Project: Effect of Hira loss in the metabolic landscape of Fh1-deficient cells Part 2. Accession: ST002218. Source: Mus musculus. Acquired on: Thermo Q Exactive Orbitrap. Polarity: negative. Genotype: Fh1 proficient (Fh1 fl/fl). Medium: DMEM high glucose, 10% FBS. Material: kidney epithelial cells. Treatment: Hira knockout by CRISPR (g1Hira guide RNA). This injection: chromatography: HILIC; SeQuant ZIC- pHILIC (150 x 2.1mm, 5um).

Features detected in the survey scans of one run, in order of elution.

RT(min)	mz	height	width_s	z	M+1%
4.25	128.025	2.2e5	15	-	-
4.25	127.995	1.8e5	15	-	-
4.25	131.084	1.7e5	14	-	-
4.25	141.056	1.0e5	42	-	-
4.25	298.141	8.0e4	18	-	-
4.25	852.261	8.0e4	15	-	-
4.27	302.001	4.0e5	19	-	-
4.27	366.168	3.5e5	18	1	21
4.27	701.237	1.9e5	16	-	-
4.27	126.905	1.7e5	11	-	-
4.27	226.012	1.4e5	15	-	-
4.27	792.198	7.5e4	13	-	-
4.27	243.956	6.9e4	13	-	-
4.29	85.030	6.4e5	13	-	-
4.29	430.085	3.5e5	16	1	17
4.29	641.173	2.6e5	15	-	-
4.29	533.231	2.1e5	19	-	-
4.29	139.023	8.2e4	186	-	-
4.29	218.103	7.9e4	14	-	-
4.29	124.040	7.3e4	20	-	-
4.31	75.009	2.6e5	38	-	-
4.31	368.108	1.0e5	11	-	-
4.31	581.109	1.0e5	13	-	-
4.31	295.034	9.9e4	15	-	-
4.31	269.103	9.4e4	11	-	-
4.31	139.007	8.1e4	21	-	-
4.31	610.108	6.6e4	10	-	-
4.33	150.017	6.1e5	29	-	-
4.33	227.961	4.9e5	16	-	-
4.33	128.043	3.2e5	15	-	-
4.33	223.028	1.4e5	38	-	-
4.33	428.171	7.0e4	11	-	-
4.33	277.145	6.5e4	16	-	-
4.35	247.994	1.5e5	25	-	-
4.35	130.051	1.4e5	18	-	-
4.35	128.015	1.3e5	5	-	-
4.35	141.924	8.6e4	11	-	-
4.35	534.234	8.5e4	8	-	-
4.35	128.055	6.5e4	8	-	-
4.37	128.022	3.2e5	11	-	-
4.37	422.219	7.9e4	14	-	-
4.37	510.246	7.5e4	13	-	-
4.39	129.056	4.0e5	11	-	-
4.39	189.088	1.3e5	21	-	-
4.39	119.071	1.2e5	54	-	-
4.39	112.023	7.7e4	13	-	-
4.39	167.054	7.1e4	53	-	-
4.39	209.082	6.9e4	10	-	-
4.41	99.020	9.1e4	8	-	-
4.41	103.015	8.5e4	62	-	-
4.41	212.018	7.3e4	14	-	-
4.41	160.062	6.9e4	19	-	-
4.44	106.041	1.7e5	6	-	-
4.44	109.041	1.4e5	6	-	-
4.44	221.150	1.4e5	96	-	-
4.44	190.010	1.3e5	14	-	-
4.44	140.986	1.2e5	14	-	-
4.44	294.120	8.1e4	10	-	-
4.44	275.089	7.1e4	10	-	-
4.46	115.004	6.2e5	11	-	-
4.46	317.079	3.0e5	31	-	-
4.46	165.077	1.5e5	13	-	-
4.46	227.129	6.5e4	30	-	-
4.48	116.035	7.3e5	9	-	-
4.48	74.025	2.3e5	10	-	-
4.50	297.071	2.8e5	11	-	-
4.50	219.164	1.1e5	16	-	-
4.50	87.020	6.5e4	20	-	-
4.52	85.004	7.8e4	8	-	-
4.54	253.050	2.0e5	19	-	-
4.54	169.066	1.1e5	185	-	-
4.54	237.092	8.7e4	25	-	-
4.56	115.004	9.0e5	9	1	6
4.56	178.072	3.1e5	15	-	-
4.56	195.044	1.1e5	20	-	-
4.56	130.079	8.1e4	14	-	-
4.56	146.064	7.6e4	10	-	-
4.58	144.030	4.2e5	23	-	-
4.58	116.072	3.3e5	18	-	-
4.58	188.076	2.0e5	24	-	-
4.58	146.039	1.5e5	11	-	-
4.58	82.030	9.6e4	74	-	-
4.60	80.965	2.9e5	126	-	-
4.60	126.020	1.9e5	19	-	-
4.60	131.084	1.6e5	16	-	-
4.63	73.030	8.4e5	9	-	-
4.63	85.030	6.4e5	16	-	-
4.63	130.092	2.9e5	18	-	-
4.63	130.082	2.9e5	11	-	-
4.63	130.083	2.4e5	11	-	-
4.63	168.028	1.9e5	19	-	-
4.63	260.129	9.1e4	43	-	-
4.63	342.135	8.9e4	52	-	-
4.63	325.156	7.7e4	21	-	-
4.63	145.062	7.1e4	18	-	-
4.63	130.129	6.8e4	15	-	-
4.65	130.103	1.4e5	14	-	-
4.65	130.074	1.2e5	6	-	-
4.65	130.094	1.0e5	15	-	-
4.65	382.207	7.1e4	15	-	-
